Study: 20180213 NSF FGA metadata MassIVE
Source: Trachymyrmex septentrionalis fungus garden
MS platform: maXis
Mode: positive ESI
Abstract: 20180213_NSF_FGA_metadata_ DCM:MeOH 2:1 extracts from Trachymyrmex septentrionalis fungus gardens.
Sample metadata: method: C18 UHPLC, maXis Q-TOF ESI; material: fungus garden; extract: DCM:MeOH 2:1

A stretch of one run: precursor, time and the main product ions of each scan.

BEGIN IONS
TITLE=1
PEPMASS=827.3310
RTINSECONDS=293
140.0724 91
168.0073 116
205.1310 115
209.1138 134
242.1804 96
274.9554 108
332.8937 82
372.9325 99
389.1938 128
393.9236 87
423.6516 92
425.1606 999
425.2252 94
426.1586 174
506.9822 92
570.2247 132
615.9271 88
686.9667 83
END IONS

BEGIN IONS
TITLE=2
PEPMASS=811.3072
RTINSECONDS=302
184.0720 155
214.1486 124
367.1655 104
369.1416 103
383.2274 114
388.2209 94
409.1657 283
410.1774 142
411.1614 114
424.9497 129
425.1385 999
426.1450 281
427.1462 214
428.1378 94
500.2971 113
595.5641 166
622.0334 125
754.4508 100
END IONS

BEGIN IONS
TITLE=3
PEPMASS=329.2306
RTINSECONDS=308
110.9709 113
221.0651 51
240.9080 71
248.1359 64
249.0925 36
252.0899 83
253.0106 93
259.1378 76
270.2393 54
282.1968 85
329.2306 999
END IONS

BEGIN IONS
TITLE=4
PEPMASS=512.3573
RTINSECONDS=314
171.1211 97
184.0768 78
186.9317 105
228.0544 84
236.1526 999
236.2014 77
237.1560 183
245.1306 77
249.0494 94
277.1762 120
303.0999 82
372.0534 76
386.4595 86
423.1143 77
455.9042 72
494.3511 175
510.1749 94
512.3578 806
END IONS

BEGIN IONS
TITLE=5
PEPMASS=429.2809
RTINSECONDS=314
105.0788 85
118.0868 96
133.0701 137
170.8578 69
240.9137 50
283.1754 92
292.1447 85
313.2079 77
317.1215 65
320.0954 92
335.0289 110
346.9869 103
378.1121 95
384.7483 129
387.2322 123
393.2118 52
427.2718 115
429.2838 999
END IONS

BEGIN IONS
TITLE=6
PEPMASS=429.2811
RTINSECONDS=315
164.0253 95
173.1178 96
212.9164 113
221.0504 95
224.9887 175
226.1594 149
232.9728 123
308.9293 89
325.9828 100
329.0888 100
352.9975 116
387.0248 95
388.2424 91
412.2687 145
417.9748 86
427.1976 93
427.2987 154
429.2845 999
END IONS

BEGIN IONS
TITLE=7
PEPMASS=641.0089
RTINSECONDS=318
119.0871 169
155.0840 126
212.9191 128
215.9996 139
245.0902 161
296.2459 126
304.1385 123
392.0223 120
393.9831 119
518.0189 123
540.0168 206
560.1912 118
562.0057 128
579.1230 116
582.0310 144
601.2766 114
602.0240 999
619.9245 136
END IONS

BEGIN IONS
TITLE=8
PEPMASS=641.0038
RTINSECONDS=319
139.0730 214
231.1325 247
243.1600 221
255.9879 229
257.1209 209
261.0297 211
261.0948 179
318.9828 204
383.1103 176
393.0386 191
409.1709 161
499.9060 174
558.1415 159
581.3666 169
592.2785 171
599.1118 154
602.0195 999
641.0056 206
END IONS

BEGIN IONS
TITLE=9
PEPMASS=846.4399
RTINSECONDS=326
119.0789 80
124.9961 57
135.0804 113
145.0512 68
168.0889 57
281.1371 122
305.1982 68
312.1661 55
406.1704 60
415.2094 197
416.2086 76
429.2225 70
435.2993 56
437.1930 999
449.9772 73
453.1439 57
470.9144 78
695.9388 62
END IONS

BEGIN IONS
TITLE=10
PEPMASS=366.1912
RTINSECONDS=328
113.0276 165
123.0796 366
126.0550 170
138.0197 999
138.0983 203
154.0500 252
156.0164 164
156.0308 200
166.0538 159
183.9710 178
198.1176 295
224.0927 784
234.1110 238
242.1054 773
244.1320 332
266.2485 411
300.1503 170
324.2175 192
END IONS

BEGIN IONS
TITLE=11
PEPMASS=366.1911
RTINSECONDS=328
112.0404 114
117.0711 94
138.0209 999
138.0935 122
140.0325 143
155.0585 77
156.0373 106
156.1053 79
170.0295 81
176.0697 83
198.1131 302
219.1728 77
224.0917 276
226.1080 86
234.0689 71
234.1171 349
242.1082 514
243.1071 76
END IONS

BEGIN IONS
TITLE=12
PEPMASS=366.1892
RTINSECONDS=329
123.0834 185
133.0652 67
138.0192 999
138.0863 59
142.0765 70
154.0544 102
175.0807 70
207.1354 62
216.1079 69
224.0909 298
234.1186 240
235.1218 96
242.1047 328
243.1042 85
268.1879 72
288.0900 56
307.2247 56
320.1955 189
END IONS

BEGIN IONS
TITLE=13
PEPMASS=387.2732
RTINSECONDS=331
98.9856 66
105.0728 53
113.0372 54
113.0676 49
119.0511 166
137.0591 101
172.0762 45
195.1039 50
197.0159 45
206.1665 46
222.8830 48
242.9048 60
274.9993 40
285.1162 45
319.0966 42
352.9705 39
380.1060 37
387.2722 999
END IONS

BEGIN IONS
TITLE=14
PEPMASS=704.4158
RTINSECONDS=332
109.1021 163
140.0708 148
184.0755 999
197.0984 109
207.1023 178
208.0965 141
267.1205 151
281.0715 135
353.9557 109
415.2356 123
459.0863 125
461.2279 91
494.3698 100
564.4984 93
622.0305 91
644.0129 292
645.0018 114
704.4101 111
END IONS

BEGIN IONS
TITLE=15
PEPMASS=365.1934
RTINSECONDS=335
123.0785 155
136.9329 174
138.0182 559
152.0976 209
154.0544 207
162.0108 147
194.0843 151
204.0631 159
205.1023 165
220.1093 151
224.0895 260
225.0948 226
234.1101 316
242.0971 380
244.1202 314
248.1160 143
284.2997 205
365.1926 999
END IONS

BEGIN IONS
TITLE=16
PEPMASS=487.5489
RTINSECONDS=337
105.0323 353
105.0690 286
129.0587 180
149.0612 475
160.9928 274
178.9988 187
215.0177 211
249.0431 216
267.0546 211
285.0602 371
293.1127 202
334.1010 999
337.1069 216
371.0734 234
373.0775 594
391.0830 320
445.2762 196
475.1029 303
END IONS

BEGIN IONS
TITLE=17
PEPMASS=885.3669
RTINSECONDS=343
117.0534 294
220.0134 234
242.1529 241
293.0367 307
296.1930 307
364.2692 270
384.2263 294
416.1348 251
475.5821 363
479.2170 244
630.2895 320
644.0046 564
766.3293 300
805.0511 270
810.4741 284
825.3645 999
826.3600 630
882.5320 287
END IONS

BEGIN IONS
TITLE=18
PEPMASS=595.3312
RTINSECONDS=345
124.9952 176
169.1275 154
211.0980 141
224.0949 130
227.0962 140
228.1326 115
282.2805 141
313.2811 120
317.1384 679
318.1508 323
325.2011 218
331.2361 134
335.1534 999
353.1651 864
354.1690 118
476.2717 118
494.8650 145
593.3535 134
END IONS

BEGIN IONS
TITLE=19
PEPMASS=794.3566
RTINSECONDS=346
154.0858 55
168.0932 59
184.0742 60
184.0854 64
185.0743 99
292.2059 94
352.2205 154
452.2159 55
555.2733 75
614.2986 99
674.3036 236
675.3168 67
683.1216 60
711.9237 106
734.2500 58
734.3309 291
735.3660 150
794.3547 999
END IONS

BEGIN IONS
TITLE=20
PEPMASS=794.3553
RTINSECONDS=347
104.1037 131
146.0975 182
184.0756 229
208.1216 106
210.1399 120
293.2042 150
310.2143 110
335.1642 109
352.2336 164
434.2310 130
467.2195 146
540.0076 170
603.0136 126
674.3284 139
733.7805 115
734.3331 876
735.3290 193
794.3664 999
END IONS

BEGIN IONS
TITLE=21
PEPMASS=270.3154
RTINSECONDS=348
155.1091 38
158.0829 42
158.1936 320
161.9430 43
181.1038 33
199.1575 36
241.0078 42
254.2435 30
270.3188 999
END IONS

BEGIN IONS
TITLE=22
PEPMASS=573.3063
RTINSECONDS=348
98.9857 99
110.0742 92
138.0882 66
155.0131 93
167.0406 96
173.1328 67
187.1696 65
205.1185 89
215.1391 60
254.0377 80
299.1552 103
313.2760 999
314.2782 178
351.1446 69
407.9885 78
412.7427 73
474.2071 66
513.1487 62
END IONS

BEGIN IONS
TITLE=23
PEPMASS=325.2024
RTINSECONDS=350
111.0431 129
136.0471 60
153.0532 369
166.0801 116
171.0827 94
181.0573 130
199.1337 136
208.2047 110
209.1145 999
210.1234 370
215.0160 106
237.0010 97
237.1115 212
243.1456 77
251.0742 103
251.1375 100
291.2430 171
301.0090 109
END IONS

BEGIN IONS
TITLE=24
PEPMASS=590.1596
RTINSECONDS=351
173.1341 253
184.0780 999
240.0970 618
270.1798 266
271.1511 233
280.1480 447
289.1601 269
315.2128 276
319.2090 442
337.2093 562
340.2051 271
391.1722 244
391.2904 261
418.7120 281
419.6812 256
455.1945 226
473.2043 519
507.0688 271
END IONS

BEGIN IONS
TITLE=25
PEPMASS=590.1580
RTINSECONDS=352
181.0336 593
184.0771 434
240.0771 428
240.1047 609
242.1190 538
261.1133 494
277.1694 456
280.1552 895
319.1978 500
337.2037 999
339.2086 428
371.1592 708
455.1811 659
456.6796 527
473.2104 609
496.4009 708
531.2583 423
587.2921 467
END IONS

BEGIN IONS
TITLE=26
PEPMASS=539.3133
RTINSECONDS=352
97.0993 94
104.1076 192
157.0838 72
160.1163 96
255.1011 69
258.0380 80
284.1562 95
313.1166 91
337.1682 74
385.0664 76
391.0468 72
422.1798 74
431.1854 71
443.2759 88
463.7367 90
483.2437 999
484.2433 134
502.3231 160
END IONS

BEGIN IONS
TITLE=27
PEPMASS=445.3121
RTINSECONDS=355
105.0738 59
115.9642 63
136.9213 100
170.1098 59
174.0980 55
214.9384 85
235.1541 59
273.0745 67
302.8836 70
309.0865 62
332.1606 63
362.1850 103
363.1982 103
376.1340 59
386.7153 57
404.1337 157
443.1631 59
445.3137 999
END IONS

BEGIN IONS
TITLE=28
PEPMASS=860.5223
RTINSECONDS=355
184.0853 373
296.1960 248
300.1595 398
381.2507 319
413.2405 495
484.2896 387
498.2840 441
499.3015 403
509.3232 333
523.3350 568
608.3777 366
612.4088 910
697.3891 935
698.3884 265
699.4029 307
796.4647 265
839.5428 999
840.5454 288
END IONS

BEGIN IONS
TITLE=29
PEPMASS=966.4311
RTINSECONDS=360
136.0728 97
184.0263 94
249.1733 66
344.2196 66
355.1972 97
404.2527 137
498.2540 90
518.1301 70
534.7980 83
593.1790 72
627.1713 114
795.7971 74
846.3781 70
889.4031 70
906.4068 249
907.4147 91
948.2190 77
966.4293 999
END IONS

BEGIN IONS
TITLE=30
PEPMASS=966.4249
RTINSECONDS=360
259.1563 119
262.1977 76
344.2415 166
345.2273 94
347.2039 81
433.1399 90
464.2841 97
503.1273 92
510.2611 85
524.3062 89
541.0301 78
622.0558 90
666.3253 93
690.4377 85
787.4462 79
906.4315 142
920.7809 74
966.4244 999
END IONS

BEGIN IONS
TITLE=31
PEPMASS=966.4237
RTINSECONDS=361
129.0685 147
207.1236 226
227.1036 226
255.1285 137
282.1580 169
286.1233 139
343.2260 316
378.1042 135
405.2710 145
447.1750 145
525.3486 133
553.3398 137
650.3417 143
786.3073 135
786.3694 202
787.3668 141
906.3998 259
966.4192 999
END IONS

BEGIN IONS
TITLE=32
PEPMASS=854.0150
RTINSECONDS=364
214.1172 190
232.1682 237
286.1457 161
381.2538 425
399.2238 672
484.2767 913
485.2831 520
509.3076 418
594.3564 300
595.3620 181
612.4020 951
613.4048 453
614.4141 210
697.3803 999
723.4200 250
796.4464 495
825.5151 316
826.5120 329
END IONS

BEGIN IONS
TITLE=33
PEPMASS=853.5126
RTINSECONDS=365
287.1439 338
296.1956 441
381.2488 665
399.2231 999
424.2561 274
484.2778 910
485.2769 305
509.3113 888
612.3438 295
612.4007 981
613.4135 270
697.3788 812
698.3780 569
722.4097 332
796.4685 276
797.4724 330
825.5026 624
826.5217 443
END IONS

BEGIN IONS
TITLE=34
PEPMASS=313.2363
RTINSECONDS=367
105.0696 133
149.1334 154
175.0521 94
205.1008 111
207.0460 75
213.1726 41
223.1123 123
231.1472 60
279.1549 111
294.1579 67
303.0146 155
313.2372 999
END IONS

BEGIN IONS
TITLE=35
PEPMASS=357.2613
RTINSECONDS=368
117.0767 124
119.0822 92
136.1166 208
138.1051 120
147.0867 90
154.1273 94
163.0758 125
165.0907 176
182.1228 169
183.1214 130
187.1511 88
193.0813 89
200.1267 105
232.9609 83
263.2345 84
295.2415 98
331.2101 85
357.2604 999
END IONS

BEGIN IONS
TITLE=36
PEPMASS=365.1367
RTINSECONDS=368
135.1216 181
137.0990 192
138.0190 999
138.0915 166
154.0514 364
167.1078 199
206.0836 177
212.0194 159
224.0918 264
225.1011 157
234.1183 133
242.0988 427
275.1531 129
284.2887 157
284.3120 246
291.1521 124
324.2135 153
335.1859 135
END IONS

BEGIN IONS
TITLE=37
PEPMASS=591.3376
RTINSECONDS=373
101.0742 158
185.1516 158
197.0869 310
201.1600 442
211.1435 952
256.1303 999
257.1303 408
282.1445 186
324.2369 729
355.2360 220
356.2005 164
368.7218 163
369.2152 681
370.2176 275
387.1391 166
409.2845 278
482.2930 278
493.7860 161
END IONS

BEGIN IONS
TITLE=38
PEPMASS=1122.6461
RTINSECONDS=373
384.2554 129
400.2188 124
413.2404 135
484.2737 345
485.2726 150
497.2063 124
498.2906 415
499.2991 209
711.1171 145
711.4031 999
712.4228 212
810.4623 293
811.4451 143
895.4979 353
895.5284 360
896.4572 130
897.5222 196
952.5457 137
END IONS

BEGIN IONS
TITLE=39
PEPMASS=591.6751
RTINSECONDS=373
128.0726 167
131.0818 176
197.0944 179
201.1632 382
256.1302 999
257.1328 249
282.1508 205
300.1561 235
324.2266 574
325.2292 213
326.2278 252
338.2209 166
369.2147 470
370.2200 169
399.2269 429
409.2796 198
484.2684 203
586.0323 159
END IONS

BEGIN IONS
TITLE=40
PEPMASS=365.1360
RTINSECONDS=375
112.0282 68
121.0997 61
123.0824 67
138.0208 167
138.0921 83
139.0179 61
164.0237 85
168.0727 59
170.0437 124
180.0623 60
234.0884 58
234.1047 105
275.1117 70
284.2900 124
319.2576 61
334.2404 91
341.2047 66
365.1351 999
END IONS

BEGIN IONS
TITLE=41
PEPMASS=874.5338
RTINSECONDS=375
184.0726 290
300.1585 274
381.2486 272
413.2390 608
484.2823 326
498.2968 522
512.3121 402
513.3039 262
523.3224 496
608.3739 522
612.4063 999
613.4124 349
711.4086 336
725.4277 559
726.4272 292
736.4303 343
839.5341 373
840.5414 508
END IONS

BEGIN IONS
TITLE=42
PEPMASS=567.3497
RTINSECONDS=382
101.0715 135
102.0781 30
105.0730 28
128.0703 103
135.0806 214
136.0822 63
145.1017 48
225.1260 26
242.1434 37
250.9260 28
256.1305 999
257.1335 80
341.2237 36
355.2297 30
369.2108 252
370.2156 45
482.3042 51
531.2513 27
END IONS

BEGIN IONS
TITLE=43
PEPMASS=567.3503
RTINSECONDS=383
100.0751 140
101.0704 231
101.0914 85
128.0703 165
135.0784 335
136.0864 81
196.1451 65
228.1386 88
256.1293 999
257.1320 204
270.1673 69
365.1549 71
369.2251 225
370.2050 62
371.2277 67
443.1622 88
482.2937 112
483.2925 74
END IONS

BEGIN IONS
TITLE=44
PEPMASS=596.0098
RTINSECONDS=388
128.0775 258
183.1503 324
211.1465 464
212.1460 215
215.1771 222
254.1541 225
282.1474 236
300.1510 215
324.2285 673
370.2000 999
371.2008 282
409.2828 631
482.2990 217
483.2937 481
535.2796 222
542.2791 220
568.3336 254
593.3489 359
END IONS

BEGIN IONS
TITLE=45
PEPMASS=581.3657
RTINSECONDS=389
101.0728 68
114.0922 163
142.0881 110
159.1150 69
197.1287 106
214.1535 109
242.1522 105
268.1274 82
270.1434 999
271.1512 205
300.1557 98
313.1874 74
337.2174 78
383.2248 344
384.2308 74
412.2481 70
471.1476 83
496.3201 71
END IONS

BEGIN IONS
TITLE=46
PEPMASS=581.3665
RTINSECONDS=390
101.0737 208
114.0944 147
129.0622 72
142.0866 72
143.0900 66
185.0953 67
200.1482 82
214.1177 73
214.1600 66
215.1478 82
224.1536 66
242.1483 97
270.1457 999
271.1474 214
301.1308 74
344.2132 72
381.2552 63
383.2273 182
END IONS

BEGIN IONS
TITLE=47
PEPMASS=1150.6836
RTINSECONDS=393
272.1531 160
413.2439 388
498.2958 145
512.3068 999
513.3054 232
514.3127 154
575.5006 148
624.4103 169
640.3663 184
726.4053 153
739.4380 945
740.4316 430
838.5029 392
839.5163 199
923.5651 623
924.5443 322
1065.6234 220
1150.6693 145
END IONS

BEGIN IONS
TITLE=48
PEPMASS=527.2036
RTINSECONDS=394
104.1076 335
129.0586 318
135.1036 311
163.0164 381
177.0840 307
177.1857 254
184.0772 999
185.0828 381
199.1472 233
249.0950 402
249.1215 240
250.1104 265
291.2386 300
296.1149 282
335.0090 251
370.0976 236
406.1022 275
413.9699 286
END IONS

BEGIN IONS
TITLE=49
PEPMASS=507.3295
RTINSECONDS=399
100.1115 50
127.0332 37
144.1103 61
155.0636 36
184.0983 44
185.1256 49
188.1149 48
196.1363 50
202.1094 49
228.1091 40
238.0901 40
284.1375 38
287.0901 48
307.2003 41
375.2132 58
394.2063 136
395.2063 37
507.3331 999
END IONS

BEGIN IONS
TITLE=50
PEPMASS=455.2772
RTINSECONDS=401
159.0759 91
185.1276 82
190.1624 76
191.1470 157
208.0879 66
208.1279 85
235.1088 74
265.1295 62
275.1360 114
284.1809 55
327.1645 66
337.2083 93
339.1100 65
357.1983 130
383.2521 51
413.2599 61
423.2586 72
455.2753 999
END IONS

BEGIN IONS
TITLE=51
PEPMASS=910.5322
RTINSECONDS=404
223.1085 185
247.1110 210
300.1590 212
371.1619 173
414.1804 175
424.1208 177
426.2863 183
512.3106 225
557.9411 179
590.0109 190
733.3928 177
832.9434 192
838.5233 179
900.0431 227
907.5224 999
908.0433 630
908.5120 531
908.6008 194
END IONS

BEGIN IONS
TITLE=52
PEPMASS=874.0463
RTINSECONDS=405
242.1529 332
284.1605 999
381.2496 446
397.2461 568
482.3000 879
483.2983 288
496.3122 598
497.3240 253
537.3492 360
608.3826 635
610.3596 271
612.4045 634
626.4315 414
634.3867 318
695.3868 350
709.4402 359
736.4268 285
853.5566 318
END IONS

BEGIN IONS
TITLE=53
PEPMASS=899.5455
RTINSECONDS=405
118.1222 237
300.1599 322
300.2033 199
381.3546 195
397.2397 232
413.2213 223
512.3126 999
513.3082 313
612.4119 292
634.3864 204
712.8987 202
739.4278 322
875.5272 213
876.5224 261
889.5488 210
896.0338 368
897.4468 353
897.5125 237
END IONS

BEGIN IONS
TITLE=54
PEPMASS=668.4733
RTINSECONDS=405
132.1015 138
144.0999 219
173.0187 127
236.1709 120
249.1481 127
388.2454 210
393.9760 113
406.2438 429
498.3799 401
499.3845 138
540.0182 138
558.0281 127
580.3962 115
622.0205 999
623.0299 238
623.0652 149
624.0531 123
668.4692 684
END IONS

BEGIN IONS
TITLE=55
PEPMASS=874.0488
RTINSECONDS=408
284.1571 436
381.2483 535
397.2449 614
398.2460 215
482.2979 698
496.3165 999
509.3070 260
523.3182 271
524.3284 205
608.3781 432
612.4131 664
626.4374 359
709.4288 469
723.4394 355
808.5059 272
822.5165 294
839.5471 244
853.5550 235
END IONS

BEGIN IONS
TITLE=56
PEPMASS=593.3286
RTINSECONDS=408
124.9988 65
182.1695 74
206.1533 76
211.1484 167
214.1180 121
215.0994 71
229.0509 81
258.1894 82
284.1999 122
296.1924 170
300.1514 91
309.1654 88
309.2123 67
413.2357 77
424.2161 97
470.2514 89
577.5035 67
593.3313 999
END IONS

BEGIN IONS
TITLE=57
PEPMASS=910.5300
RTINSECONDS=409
300.1561 50
413.2414 103
414.2399 42
496.3125 50
512.3056 280
612.4071 83
634.3826 69
635.3902 82
739.4272 106
740.4439 43
838.5074 78
853.5782 52
875.5356 89
907.5244 211
908.0236 282
908.5345 161
909.0172 79
910.5378 999
END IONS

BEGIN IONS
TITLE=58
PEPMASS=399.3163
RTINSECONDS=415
101.0774 151
115.9609 105
117.9604 109
119.9575 93
159.1153 97
165.0903 70
179.1032 84
184.0724 107
196.1528 94
256.1143 81
257.2360 77
269.9325 70
277.9704 123
301.0992 67
344.1775 69
355.9743 100
376.8760 119
399.3114 999
END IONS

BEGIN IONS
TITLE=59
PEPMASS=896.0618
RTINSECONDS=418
296.1933 236
300.1563 381
381.2462 158
413.2342 452
414.2457 160
452.2806 93
512.3065 999
513.3107 374
537.3348 117
612.4086 225
622.3945 231
626.4294 306
627.4329 127
739.4327 411
740.4354 234
750.4495 108
853.5438 152
867.5764 157
END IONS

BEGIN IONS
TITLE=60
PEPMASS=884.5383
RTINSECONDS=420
184.0731 156
284.1577 215
381.2500 178
397.2457 446
413.2408 233
482.3018 999
497.3221 191
498.2892 215
612.4033 156
634.3900 414
709.4184 334
710.4206 416
726.4249 253
808.4912 313
853.5321 283
875.5326 473
876.0347 214
876.5450 224
END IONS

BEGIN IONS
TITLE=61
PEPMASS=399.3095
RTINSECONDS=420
113.9611 68
115.9578 77
121.1039 88
144.1045 74
151.0324 67
164.9757 64
174.0783 98
179.0683 69
184.0742 140
210.1340 70
212.8087 84
242.1848 76
274.0408 102
311.9445 92
323.1682 71
353.9671 67
397.2436 156
399.3121 999
END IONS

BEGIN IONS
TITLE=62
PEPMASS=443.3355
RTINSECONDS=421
95.0851 109
121.0984 68
137.0659 77
155.0918 89
166.0650 93
181.1132 65
182.1192 68
190.1273 126
198.1346 82
215.0923 76
229.0768 71
241.1169 67
279.1936 84
283.2667 94
335.1981 97
349.1437 77
441.3536 82
443.3354 999
END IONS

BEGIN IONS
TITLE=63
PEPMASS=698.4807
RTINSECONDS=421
95.0501 74
129.0738 71
153.0340 93
197.1163 71
236.1462 264
279.1591 68
313.2480 74
442.2328 99
442.2679 77
456.3576 162
457.3387 74
460.2490 108
474.2918 88
474.3835 350
475.3810 124
682.4833 83
696.4759 83
698.4863 999
END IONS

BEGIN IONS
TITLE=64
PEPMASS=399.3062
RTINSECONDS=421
128.1254 112
131.0736 93
133.9719 74
161.0378 108
191.1868 102
215.9907 75
258.2188 81
316.1879 77
324.1960 75
330.1909 107
346.9903 90
352.9140 91
355.2454 82
358.1441 79
359.1877 98
366.4151 79
397.2273 116
399.3078 999
END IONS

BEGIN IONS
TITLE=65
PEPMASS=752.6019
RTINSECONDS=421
177.1141 138
184.0747 377
187.1551 169
236.1127 145
236.1514 235
456.3701 180
474.3767 946
475.3770 209
478.3613 179
496.3526 165
496.3688 169
497.3574 144
512.3590 155
515.3700 165
734.5820 999
735.5906 570
736.5897 202
750.5797 342
END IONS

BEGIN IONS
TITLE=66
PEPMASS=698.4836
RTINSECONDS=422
130.1140 64
151.1066 64
175.1519 60
218.1412 65
236.1510 248
310.0054 56
377.2265 56
415.2059 61
442.2401 88
456.3568 66
460.2527 317
465.1657 67
474.3773 430
475.3812 76
559.2346 68
599.5042 57
695.4490 73
698.4782 999
END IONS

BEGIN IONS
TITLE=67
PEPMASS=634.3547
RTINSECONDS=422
99.0462 139
129.0382 137
168.0954 139
185.0862 186
214.1714 132
260.1740 575
278.1747 239
279.1835 121
303.1407 171
326.2370 126
328.1533 157
338.1968 143
400.2214 176
522.2435 126
574.3450 463
575.3434 244
632.4431 135
634.3519 999
END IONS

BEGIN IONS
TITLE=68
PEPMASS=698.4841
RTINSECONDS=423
135.1211 173
236.1411 257
269.1718 183
286.1819 164
357.2210 157
403.1944 176
404.2580 175
456.3678 152
460.2461 255
462.1881 145
474.3783 327
502.3352 173
503.2880 143
515.3723 220
518.3203 155
525.4672 145
600.5119 238
698.4854 999
END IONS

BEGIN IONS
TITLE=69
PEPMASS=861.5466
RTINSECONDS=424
119.0888 12
184.0762 43
194.0788 12
220.0802 10
250.1373 10
283.0264 14
358.2034 12
378.3083 11
391.0836 17
394.7310 11
504.3238 11
507.2736 999
508.1227 14
508.2778 278
509.2766 111
511.2124 156
512.2038 23
822.4754 10
END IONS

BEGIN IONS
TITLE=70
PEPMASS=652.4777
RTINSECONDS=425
144.1046 40
157.0787 34
162.1080 70
236.1507 280
237.1543 55
296.1239 39
314.2044 36
372.2366 49
373.2341 41
390.2481 731
391.2528 93
392.2526 60
480.3603 37
498.3824 166
500.3792 34
539.1450 52
595.2216 99
652.4760 999
END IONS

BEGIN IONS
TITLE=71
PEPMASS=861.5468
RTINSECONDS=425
133.1040 45
184.0767 275
186.0747 45
283.0263 138
324.2197 49
374.3150 60
377.2334 47
386.2903 57
507.2009 60
507.2676 999
507.4813 45
508.2761 251
509.2805 77
511.2097 369
512.2032 49
547.3371 46
576.5045 48
800.4467 49
END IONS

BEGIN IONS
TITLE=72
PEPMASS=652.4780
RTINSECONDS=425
200.1270 26
203.1089 24
229.1407 26
236.1505 227
372.2357 148
374.2040 23
390.2469 574
391.2495 144
391.3578 23
392.2472 41
429.0898 26
480.3649 29
498.3792 247
499.3834 45
539.1578 38
595.2327 73
596.2280 23
652.4763 999
END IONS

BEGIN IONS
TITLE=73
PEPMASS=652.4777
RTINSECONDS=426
109.1023 31
144.1021 51
189.1644 31
219.1275 35
236.1507 299
237.1537 48
245.2340 30
325.1732 32
328.2407 54
372.2366 37
373.2383 41
390.2495 607
391.2506 207
480.3719 72
498.3767 422
499.3816 209
596.2133 33
652.4708 999
END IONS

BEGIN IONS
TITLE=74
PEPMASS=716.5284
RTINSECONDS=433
164.0921 68
164.9408 78
184.0755 189
186.1055 75
236.1533 165
247.2375 71
268.1814 68
428.2744 191
456.3627 125
474.3787 443
475.3722 211
573.4869 137
577.5303 74
660.3575 152
666.4890 999
667.4978 457
668.5026 106
714.4930 77
END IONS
